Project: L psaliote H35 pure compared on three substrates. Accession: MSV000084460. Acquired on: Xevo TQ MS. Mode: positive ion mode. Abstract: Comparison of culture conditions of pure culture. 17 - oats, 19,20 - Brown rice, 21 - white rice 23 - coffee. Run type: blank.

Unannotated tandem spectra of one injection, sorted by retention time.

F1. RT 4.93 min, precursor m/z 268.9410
100.074:23.0 112.050:17.4 160.912:14.9 161.910:10.3 166.887:9.0 188.907:9.3 190.948:37.3 191.005:15.5 192.973:10.3 196.209:10.6 205.040:16.8 209.008:9.6 210.012:12.4 212.977:11.2 214.961:13.7 227.117:11.8 228.234:100.0 229.060:29.9 229.239:19.6 231.828:13.4 250.982:43.2 252.960:36.9

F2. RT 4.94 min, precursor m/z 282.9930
172.858:28.7 184.907:12.0 187.863:17.0 200.858:13.5 202.923:8.1 213.888:52.9 214.901:9.2 223.873:22.1 225.893:7.4 241.887:12.8 242.252:9.5 249.006:17.7 250.981:98.6 251.077:18.8 251.120:12.6 251.173:7.8 251.978:7.3 252.955:13.5 265.031:100.0 266.032:15.6 267.017:25.0 268.995:34.6

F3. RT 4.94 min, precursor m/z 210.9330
89.905:7.1 89.911:19.2 90.903:32.5 96.954:34.4 96.962:19.1 110.960:6.9 128.942:13.8 128.953:60.6 129.938:19.7 130.936:16.6 131.923:30.2 131.933:100.0 132.927:13.3 137.022:7.7 144.043:7.4 155.065:7.6 169.095:19.2 170.097:14.1 170.199:11.8 171.027:44.5 195.067:15.1 200.888:10.0

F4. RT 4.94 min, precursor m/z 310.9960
184.897:5.7 184.915:5.3 195.065:9.7 223.876:12.7 225.869:12.2 229.859:12.1 230.861:9.8 231.858:9.2 241.885:11.4 250.978:69.2 251.776:5.9 251.983:19.1 252.966:41.4 265.030:25.3 267.012:22.3 268.985:18.1 270.279:5.8 274.120:7.7 295.009:100.0 296.005:15.1 296.026:5.8 297.003:8.6

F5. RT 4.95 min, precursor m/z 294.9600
132.918:15.9 158.927:15.6 160.909:48.0 162.926:13.9 188.904:70.0 195.885:16.8 195.918:18.3 197.975:13.5 199.028:31.8 209.902:14.5 210.022:16.6 213.888:48.7 215.860:22.0 216.902:100.0 217.099:13.9 235.128:19.6 254.098:13.5 256.262:81.3 257.096:41.8 257.110:20.3 257.132:21.7 257.269:18.9

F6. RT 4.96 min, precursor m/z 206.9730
84.958:39.6 84.965:7.6 96.964:79.6 128.955:12.2 131.008:14.4 138.960:8.0 138.971:28.6 141.012:10.1 149.064:7.4 149.133:9.7 150.965:19.9 156.977:14.3 163.031:29.4 163.090:17.1 165.013:35.4 165.112:23.8 166.958:100.0 166.974:13.9 167.033:21.8 168.986:11.7 180.117:17.9 191.103:8.2

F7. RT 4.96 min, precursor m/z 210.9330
70.958:5.0 90.904:22.4 96.963:32.3 112.976:7.5 128.951:42.5 130.937:8.5 131.930:100.0 132.079:6.4 132.962:5.2 146.065:6.5 149.944:5.0 155.972:5.0 169.032:4.8 169.050:5.2 170.095:6.9 171.020:11.0 171.066:5.4 171.112:8.8 172.981:6.5 173.101:7.3 174.967:5.6 177.043:5.4

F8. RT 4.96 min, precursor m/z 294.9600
129.012:9.5 160.912:36.3 167.866:9.1 180.883:8.4 188.908:44.3 192.925:13.2 206.980:10.6 210.050:8.6 212.915:19.0 213.887:15.4 214.908:21.8 215.073:11.0 215.086:14.8 216.901:100.0 233.095:9.0 234.910:11.1 235.027:9.1 256.114:9.3 256.264:75.7 257.098:13.9 278.239:15.8 281.053:13.6

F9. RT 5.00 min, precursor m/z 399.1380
97.066:96.1 109.102:93.5 209.028:52.6 209.132:51.3 213.164:42.1 214.928:50.0 227.012:46.1 228.792:44.8 234.925:100.0 265.072:48.7 279.303:76.4 283.269:57.9 285.093:50.0 288.834:52.6 290.786:46.1 292.795:48.7 297.948:98.7 299.032:52.6 310.151:43.4 321.128:76.4 337.098:93.5 356.942:46.1

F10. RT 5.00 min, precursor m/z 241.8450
88.080:26.8 106.072:43.9 111.040:25.4 113.031:32.5 116.955:93.3 128.996:52.0 129.984:33.9 130.160:67.9 160.910:49.5 160.957:67.5 161.122:36.8 171.986:26.8 175.097:32.4 176.954:25.4 183.941:49.5 199.930:69.0 200.019:38.2 203.103:100.0 212.058:31.1 219.947:28.3 224.050:28.3 227.084:26.9

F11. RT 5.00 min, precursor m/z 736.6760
95.086:8.5 193.196:6.4 250.255:10.6 262.252:100.0 263.254:41.1 281.262:11.3 307.923:7.2 480.289:8.9 498.821:12.2 518.698:6.7 541.941:6.6 558.564:7.2 559.557:6.5 574.551:9.3 575.565:16.7 592.790:6.1 592.877:9.2 597.483:10.3 602.419:9.2 632.924:7.8 644.644:7.0 656.445:6.7

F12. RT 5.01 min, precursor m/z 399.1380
95.079:26.8 109.065:25.3 155.990:44.7 166.910:24.6 168.895:25.3 172.859:52.1 176.992:42.4 196.857:25.3 205.122:36.5 228.871:35.7 245.113:55.1 271.960:27.5 272.843:26.1 278.881:100.0 316.869:32.0 317.786:44.7 337.284:38.7 340.241:27.8 340.962:37.2 354.189:73.7 372.138:32.0 381.299:26.1

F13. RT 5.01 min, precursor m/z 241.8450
96.952:23.3 111.054:34.2 130.158:51.7 147.951:27.4 153.963:30.0 155.071:18.2 157.048:19.1 158.974:65.0 160.913:100.0 163.152:51.7 169.105:17.5 169.985:26.7 170.027:17.5 170.048:19.2 173.073:19.2 178.925:16.6 195.119:27.5 200.197:30.0 201.007:36.7 201.032:16.7 201.935:31.1 211.121:17.5

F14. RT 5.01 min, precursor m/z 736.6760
151.148:4.1 262.255:100.0 263.253:13.9 263.267:9.9 280.260:6.6 518.696:10.1 528.886:4.1 556.551:11.3 557.552:5.5 558.568:6.5 559.567:10.2 561.407:9.5 574.558:4.7 575.560:6.5 597.487:11.7 603.511:5.9 605.924:7.5 606.470:7.5 609.981:15.6 619.027:4.8 620.751:8.5 627.357:4.1

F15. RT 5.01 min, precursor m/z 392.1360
89.061:41.1 98.975:30.8 133.003:39.3 154.996:43.9 184.066:33.3 184.081:84.7 211.148:35.5 250.224:85.1 254.870:50.5 277.829:56.1 293.870:100.0 301.854:30.8 308.914:35.5 309.152:54.5 310.988:34.6 312.808:40.2 313.212:34.6 313.808:40.2 349.056:73.8 349.164:30.8 351.226:33.6 352.986:34.6

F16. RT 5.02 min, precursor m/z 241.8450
67.054:41.1 71.004:100.0 95.086:64.7 100.113:31.0 116.116:58.3 137.957:33.3 143.091:41.2 149.133:33.3 155.073:31.4 159.028:41.2 162.953:48.4 167.955:68.6 173.985:36.8 196.027:47.1 199.146:33.3 200.192:90.2 201.040:62.7 201.067:94.1 201.927:98.0 209.080:64.7 214.162:70.6 217.117:31.4

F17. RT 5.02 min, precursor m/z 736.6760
202.088:5.4 233.211:8.1 262.250:100.0 263.252:11.1 273.887:6.8 495.663:9.5 500.746:4.5 516.177:5.7 535.147:6.5 557.540:7.0 558.553:5.1 565.030:5.4 566.975:4.6 567.476:5.3 574.574:7.0 575.544:5.5 575.568:6.4 579.547:4.7 597.479:8.0 613.326:7.9 638.012:6.9 695.353:4.9

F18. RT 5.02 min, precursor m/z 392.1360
169.000:100.0 184.074:51.2 205.200:32.1 230.895:29.8 237.089:32.1 240.002:46.6 254.861:61.0 255.780:68.7 271.776:95.5 276.884:38.2 306.937:38.9 310.085:36.0 310.941:50.4 311.124:48.1 330.940:37.4 333.834:38.9 349.049:63.3 352.212:51.9 354.230:32.8 371.257:34.3 374.696:32.8 378.024:57.3

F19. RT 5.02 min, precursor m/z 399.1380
109.068:39.3 131.088:41.7 226.788:57.1 231.170:48.4 274.967:40.4 301.858:33.0 304.807:44.0 307.823:33.0 311.852:37.4 315.928:49.4 316.851:60.4 321.057:51.0 326.211:52.7 326.282:97.9 341.000:49.4 357.850:100.0 359.176:34.1 361.048:51.6 381.301:47.2 381.343:45.2 382.356:54.9 399.133:38.9

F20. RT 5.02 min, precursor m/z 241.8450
71.091:34.9 93.976:32.5 130.157:91.6 158.991:40.8 162.023:51.8 171.080:100.0 171.114:50.6 173.083:33.7 180.043:27.7 183.036:31.1 183.106:28.9 183.923:41.0 184.025:39.8 189.122:31.3 195.110:44.6 197.986:30.1 200.030:31.3 200.197:36.2 201.025:43.4 201.112:28.9 201.203:86.8 202.095:32.5

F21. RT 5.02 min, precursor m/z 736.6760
205.102:6.9 250.251:13.1 262.254:100.0 263.256:33.8 280.259:8.7 403.131:8.1 545.531:7.2 552.291:5.9 556.539:16.4 556.566:8.5 557.557:12.0 591.950:5.7 596.413:6.0 598.481:10.4 612.154:5.9 613.895:5.8 638.149:7.4 675.369:5.8 687.822:8.1 707.593:6.2 710.379:7.1 714.372:14.4

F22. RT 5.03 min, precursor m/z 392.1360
83.089:33.8 149.021:53.1 159.125:35.4 215.894:47.7 218.920:32.3 241.935:34.6 246.984:46.2 253.978:37.7 286.816:36.1 290.804:37.7 290.829:66.0 303.185:39.2 304.974:33.8 305.024:33.1 305.100:46.9 312.182:38.5 313.038:100.0 331.214:36.9 349.060:35.6 351.176:47.7 352.707:72.3 366.269:43.8

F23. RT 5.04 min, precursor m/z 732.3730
111.045:5.7 155.065:5.5 155.076:7.8 173.077:7.6 265.073:5.3 309.092:9.3 409.142:4.9 453.185:5.7 454.182:5.9 525.197:9.0 649.319:100.0 650.312:40.4 650.338:8.9 651.290:6.2 651.325:28.5 651.368:5.0 667.331:46.4 668.328:27.7 669.326:12.1 685.340:12.3 690.337:6.3 691.347:7.4

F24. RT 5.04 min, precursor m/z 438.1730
279.052:9.5 308.951:7.9 337.140:25.7 340.290:7.9 345.242:7.2 353.135:10.5 355.158:14.3 356.168:7.7 357.152:21.0 357.300:11.4 379.835:7.7 383.150:12.6 396.175:100.0 396.266:13.6 397.178:87.3 398.175:54.8 398.200:7.3 399.184:7.7 399.360:32.7 399.374:9.8 414.188:7.8 421.189:8.6

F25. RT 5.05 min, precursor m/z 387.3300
83.090:59.3 86.097:33.7 101.063:19.2 118.085:51.1 118.095:25.5 119.092:45.9 133.001:19.8 134.090:19.8 155.073:61.0 177.160:19.2 184.076:72.4 234.061:22.1 238.019:23.3 242.283:59.9 265.057:19.8 269.869:22.1 272.871:38.5 277.833:27.0 277.844:100.0 290.898:23.8 329.027:36.0 359.213:23.3

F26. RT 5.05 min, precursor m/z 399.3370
109.066:41.0 208.947:50.6 229.038:60.5 238.944:53.9 244.794:66.0 259.157:49.5 272.860:52.8 278.757:60.5 287.086:38.5 289.789:59.4 295.100:100.0 300.838:40.7 317.031:50.6 317.791:41.8 346.067:55.0 359.134:69.4 360.066:82.4 360.982:38.5 361.149:37.4 361.194:37.4 381.352:67.6 399.342:65.4

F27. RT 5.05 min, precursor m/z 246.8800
132.917:8.6 144.918:9.9 160.961:9.1 161.929:24.2 163.992:7.9 164.894:18.1 167.063:14.0 167.858:17.3 167.926:8.2 176.014:14.0 185.066:10.3 188.066:9.8 188.908:100.0 192.979:18.5 197.037:11.5 205.008:9.9 206.005:47.3 206.042:8.2 206.919:15.6 207.029:23.5 208.030:19.7 209.959:9.1

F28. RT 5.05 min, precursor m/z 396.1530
109.066:18.0 156.982:20.0 163.114:17.5 188.149:15.0 237.883:39.7 247.022:15.0 254.867:32.5 288.820:71.0 289.802:26.0 309.925:15.0 312.817:17.5 313.197:58.0 313.823:19.0 319.210:17.0 325.275:16.5 339.063:15.0 339.309:21.5 347.203:27.5 349.066:15.0 357.135:100.0 359.026:26.1 378.179:94.0

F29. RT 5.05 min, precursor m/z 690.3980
71.051:21.9 184.076:38.4 184.089:28.0 201.021:47.6 252.078:20.1 338.908:36.6 378.897:22.6 411.152:25.7 411.388:27.4 481.953:21.9 495.552:23.2 521.156:34.8 529.581:34.8 532.237:22.6 598.489:25.6 602.329:25.6 605.123:25.0 612.192:29.9 621.234:21.9 623.129:100.0 635.429:30.5 643.171:20.7

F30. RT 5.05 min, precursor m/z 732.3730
155.062:3.3 173.075:12.3 265.068:4.0 309.098:22.3 409.103:4.1 453.182:4.0 525.179:4.0 525.205:4.6 585.946:4.2 631.074:3.0 649.317:100.0 650.317:52.2 651.321:18.9 652.328:9.3 667.323:61.8 668.333:34.5 669.336:5.6 685.336:12.9 686.335:6.5 687.341:3.4 700.837:3.2

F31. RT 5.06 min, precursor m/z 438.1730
228.802:5.1 243.069:5.6 248.888:5.7 253.899:9.6 287.274:5.2 337.140:12.3 338.143:7.1 355.157:9.1 355.246:9.4 356.151:5.2 357.147:28.3 367.268:7.7 381.348:6.7 383.152:7.3 396.176:100.0 396.262:10.1 397.159:5.6 397.186:30.8 398.174:34.1 399.357:6.9 400.362:5.0 414.190:12.1

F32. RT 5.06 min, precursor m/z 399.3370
95.085:38.0 137.130:54.6 160.118:29.4 166.091:38.9 214.160:73.1 224.049:32.4 232.999:53.7 240.986:35.2 243.186:28.7 261.796:35.2 272.787:56.5 274.346:33.3 277.046:54.6 299.880:30.6 317.830:40.7 319.049:40.2 321.221:29.6 337.236:34.3 357.145:54.6 373.309:62.0 381.349:61.1 399.332:100.0

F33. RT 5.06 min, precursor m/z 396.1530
73.031:28.7 91.056:38.5 112.050:54.1 131.114:31.2 183.869:27.9 197.136:32.8 215.187:30.3 217.101:27.1 250.067:50.9 254.875:100.0 255.865:32.8 268.846:26.2 269.229:27.1 313.809:29.5 336.661:79.6 338.955:69.7 349.057:52.5 355.089:49.5 357.148:54.2 358.155:38.5 377.329:47.6 381.353:59.7

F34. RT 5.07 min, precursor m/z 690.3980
184.075:26.1 265.063:29.9 266.069:27.2 283.058:34.0 309.097:51.7 349.185:36.1 396.777:36.7 454.340:31.3 491.860:27.2 512.586:34.0 519.282:44.9 534.539:27.2 549.471:100.0 551.984:30.6 557.274:25.2 589.077:27.9 595.993:27.9 622.423:29.9 625.960:36.1 631.818:34.0 633.394:27.2 652.011:25.9

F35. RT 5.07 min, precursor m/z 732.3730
89.061:4.4 265.067:7.7 310.096:3.9 368.104:5.2 453.165:4.4 491.199:8.9 529.100:4.7 534.553:4.1 623.641:8.2 649.315:100.0 650.322:62.2 651.325:24.1 652.306:7.7 667.324:88.8 668.314:13.5 668.336:35.8 669.320:14.1 670.324:3.9 685.318:3.4 685.355:10.1 692.349:3.8 698.457:4.9

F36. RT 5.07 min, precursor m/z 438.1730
159.122:5.9 170.006:5.2 175.056:7.1 201.161:4.6 229.197:4.8 281.082:4.8 297.071:5.2 310.160:6.8 337.135:14.6 337.154:9.5 353.134:6.1 355.154:9.9 355.242:5.9 357.147:11.4 375.708:4.9 383.152:10.4 396.178:100.0 396.283:9.1 397.176:27.7 398.179:24.2 399.356:25.9 410.294:5.9

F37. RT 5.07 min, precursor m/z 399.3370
60.079:25.6 167.001:29.2 193.043:26.4 199.148:26.4 203.928:72.9 203.952:31.9 213.055:31.2 225.050:30.5 225.946:31.9 261.795:27.1 289.786:25.0 301.985:44.4 309.088:28.5 319.193:23.6 321.079:52.1 326.132:100.0 338.015:25.0 339.711:31.2 357.153:52.1 370.213:25.0 378.196:26.4 381.285:45.8

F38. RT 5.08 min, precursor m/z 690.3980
133.088:47.4 181.089:51.8 184.064:69.3 334.151:100.0 357.154:46.5 446.353:45.6 453.847:62.3 467.028:41.2 496.905:34.2 508.927:35.1 525.546:89.5 545.725:46.5 549.965:47.4 570.108:44.7 576.604:36.0 587.456:52.6 593.132:57.0 602.259:40.4 608.137:35.1 631.177:40.4 631.993:36.8 647.229:37.7

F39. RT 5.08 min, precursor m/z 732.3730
279.091:5.2 281.100:5.2 309.094:8.7 525.199:6.7 647.150:3.1 648.010:3.2 649.316:100.0 650.316:54.9 651.317:21.4 652.308:6.3 667.327:44.4 668.330:51.7 669.326:10.5 685.293:3.8 685.340:23.0 686.334:4.6 687.338:3.8 690.353:4.7 691.345:10.9 720.636:3.3

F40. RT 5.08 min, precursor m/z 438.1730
100.007:6.1 162.992:5.7 173.140:5.0 245.212:8.9 312.017:5.5 335.130:5.2 337.141:12.9 353.137:5.7 355.161:6.2 355.245:5.5 356.161:10.1 356.249:6.2 357.144:8.2 358.140:9.9 383.142:7.1 394.710:5.1 396.176:100.0 397.180:28.7 398.173:27.8 399.170:4.6 399.365:18.1 416.188:6.0

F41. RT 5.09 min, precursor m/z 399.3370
96.092:68.9 115.976:41.6 142.975:31.8 185.031:29.2 187.144:50.4 209.803:33.6 211.803:32.7 219.090:33.6 227.052:36.3 229.815:28.3 241.197:38.0 244.791:50.4 269.864:26.5 283.260:37.2 301.059:38.9 303.049:39.8 310.121:26.5 319.043:60.2 373.321:27.4 380.302:30.1 381.188:100.0 382.360:27.4

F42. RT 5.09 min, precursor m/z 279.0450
201.046:100.0 202.058:5.1 213.892:5.4

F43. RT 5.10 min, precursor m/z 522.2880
73.028:34.1 111.048:30.1 127.038:35.8 141.960:35.8 155.072:57.6 184.076:44.7 208.017:28.5 273.118:31.7 286.745:34.1 324.947:33.3 352.138:39.8 401.763:40.7 409.867:30.1 441.146:38.6 442.137:67.5 445.043:30.1 481.242:37.4 482.214:42.3 483.186:55.9 483.228:100.0 501.086:34.9 514.321:65.9

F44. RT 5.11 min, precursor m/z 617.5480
81.066:30.0 97.108:52.1 111.114:34.3 245.052:38.0 261.217:52.7 295.954:51.5 311.749:38.0 329.007:47.8 333.235:58.2 336.262:30.0 339.286:100.0 367.105:50.2 383.960:34.9 447.760:64.9 492.851:44.1 495.062:30.0 503.035:33.1 537.034:44.7 545.090:34.3 556.230:44.1 559.916:36.1 582.181:64.9

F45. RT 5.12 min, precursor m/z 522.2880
184.072:64.0 224.011:32.8 244.983:51.5 245.115:78.1 270.936:32.0 289.120:28.9 295.876:33.6 352.134:34.4 367.039:42.2 389.238:31.2 399.749:29.7 418.130:39.8 435.126:40.6 439.893:38.3 441.137:78.1 441.175:32.0 465.181:31.2 465.846:32.0 481.118:35.1 483.069:36.4 483.190:67.6 484.216:100.0

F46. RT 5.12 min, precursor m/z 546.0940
87.089:25.4 156.067:12.3 193.049:30.4 265.071:65.6 266.072:36.9 309.104:14.8 370.808:13.6 387.122:10.8 426.140:12.6 447.051:14.3 452.108:12.6 460.181:14.6 460.981:12.8 463.144:45.7 464.068:17.6 477.129:14.1 481.160:18.0 486.083:24.1 503.152:100.0 506.925:31.9 507.086:10.8 508.404:37.9

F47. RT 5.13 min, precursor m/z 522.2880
184.075:22.8 248.133:37.0 353.110:20.6 369.154:30.9 372.903:24.8 375.057:22.6 393.163:22.8 393.964:24.3 400.987:26.8 406.180:20.8 423.173:65.2 427.144:34.4 434.990:30.9 441.134:50.9 441.161:62.3 444.016:33.4 461.168:23.3 464.029:21.8 464.072:26.3 465.181:88.6 469.177:26.8 483.201:100.0

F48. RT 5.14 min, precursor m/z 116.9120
100.715:100.0

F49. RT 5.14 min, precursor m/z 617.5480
95.088:17.1 109.103:18.1 121.099:18.8 215.177:16.0 261.219:31.7 293.076:17.9 317.247:28.2 329.278:20.9 367.101:25.9 459.174:19.5 460.185:20.7 505.441:18.6 538.264:17.7 554.135:16.4 577.307:100.0 577.436:19.1 578.316:55.4 595.280:31.2 595.321:47.9 596.326:30.6 599.491:34.4 613.340:22.2

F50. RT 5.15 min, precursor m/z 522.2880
245.101:17.4 259.148:13.4 319.147:16.4 322.096:15.6 334.073:16.7 334.897:12.9 346.960:16.1 368.949:12.4 371.069:13.4 374.964:27.6 385.111:12.4 393.956:14.7 409.126:14.9 423.178:34.7 427.133:67.8 465.171:25.2 481.400:15.4 483.189:100.0 484.192:30.4 484.215:12.8 487.216:18.9 501.201:41.7

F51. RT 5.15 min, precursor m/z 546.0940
193.044:90.5 235.204:38.1 265.071:61.1 309.055:44.4 309.090:34.9 309.102:48.1 310.097:52.9 310.110:36.4 311.114:38.9 384.342:45.2 394.368:64.3 403.238:38.1 409.160:35.7 417.973:36.5 423.089:39.7 427.132:34.1 463.140:46.0 476.927:42.8 481.165:58.7 503.149:100.0 503.324:48.4 505.267:45.0

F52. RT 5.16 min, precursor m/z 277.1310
179.107:7.1 201.047:15.1 235.017:3.7 235.170:100.0 236.172:14.1

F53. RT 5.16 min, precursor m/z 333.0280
122.080:47.2 138.878:20.9 162.958:27.3 173.874:24.5 232.026:19.8 235.017:18.8 246.998:23.0 249.011:19.8 249.068:37.4 251.052:29.4 264.994:31.3 267.022:38.6 275.148:41.1 279.016:55.3 289.916:23.0 291.084:81.2 292.082:35.8 293.029:80.8 293.044:42.0 293.084:54.2 293.984:20.2 295.052:100.0

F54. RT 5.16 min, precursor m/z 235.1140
57.069:17.9 92.965:8.1 95.052:14.7 113.939:10.2 121.031:6.4 122.933:7.8 147.017:6.0 149.017:50.6 150.972:14.0 166.954:9.8 167.033:6.6 176.953:17.7 177.910:7.5 179.105:72.5 193.009:100.0 193.054:7.7 194.009:25.0 194.947:7.5 194.959:25.1 195.199:9.8 195.930:71.5 197.929:19.1

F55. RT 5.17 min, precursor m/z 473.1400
73.021:11.3 149.023:41.2 193.052:54.4 214.998:5.3 237.073:22.7 307.792:7.4 351.127:100.0 352.119:22.9 353.402:9.5 363.174:16.3 365.806:12.0 368.048:6.1 369.140:8.5 379.180:6.7 381.156:5.4 391.106:5.5 391.202:10.1 392.133:11.0 392.199:8.2 395.148:8.7 429.111:5.4 431.235:18.0

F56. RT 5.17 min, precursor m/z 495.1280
184.070:7.0 220.055:5.1 242.956:3.4 256.957:3.3 282.988:3.4 284.946:4.5 297.277:3.7 338.060:3.7 341.049:4.8 343.048:3.8 347.131:3.4 351.075:3.4 366.091:7.6 369.085:3.4 371.097:16.3 372.100:8.5 373.089:5.7 381.006:3.9 412.127:17.6 413.139:5.7 414.126:4.5 495.125:100.0

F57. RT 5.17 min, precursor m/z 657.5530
185.069:100.0 185.128:38.1 228.054:46.0 237.990:38.9 243.124:47.8 263.098:49.6 319.217:47.8 333.134:68.2 388.091:57.5 398.310:39.8 417.093:45.1 419.096:40.7 428.772:54.9 430.828:36.3 438.269:47.8 468.149:41.6 471.003:37.2 519.444:37.4 535.036:36.3 553.053:49.6 615.939:87.7 619.049:40.7

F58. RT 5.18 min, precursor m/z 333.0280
122.084:28.1 147.117:27.1 172.866:70.6 204.947:100.0 208.919:32.6 208.942:36.7 232.976:81.9 233.906:51.8 234.908:44.8 234.948:27.8 235.009:28.6 247.125:28.6 249.855:34.0 250.856:83.2 250.967:36.4 252.824:41.3 252.998:50.3 273.997:43.2 279.017:28.6 293.086:35.6 293.166:43.3 295.046:38.4

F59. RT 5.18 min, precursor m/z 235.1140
92.967:19.1 112.917:6.2 122.933:26.1 122.969:6.3 124.933:7.0 140.955:7.2 149.020:23.4 155.975:7.4 164.968:10.0 176.960:9.6 179.114:8.9 193.925:9.1 194.948:24.2 194.965:18.1 195.930:100.0 195.954:11.4 196.923:7.0 197.042:7.4 197.932:32.1 206.101:23.6 213.940:10.2 226.154:15.7

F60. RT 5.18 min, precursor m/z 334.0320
105.068:35.4 147.119:30.2 159.982:50.0 170.865:46.8 172.873:33.8 209.923:32.3 217.865:65.6 219.858:30.2 232.898:64.6 245.939:72.9 251.063:55.6 251.077:44.3 252.817:44.8 253.955:52.1 265.017:32.3 291.868:71.9 293.027:32.3 293.054:100.0 293.175:32.3 296.135:58.3 307.044:43.7 318.245:51.0
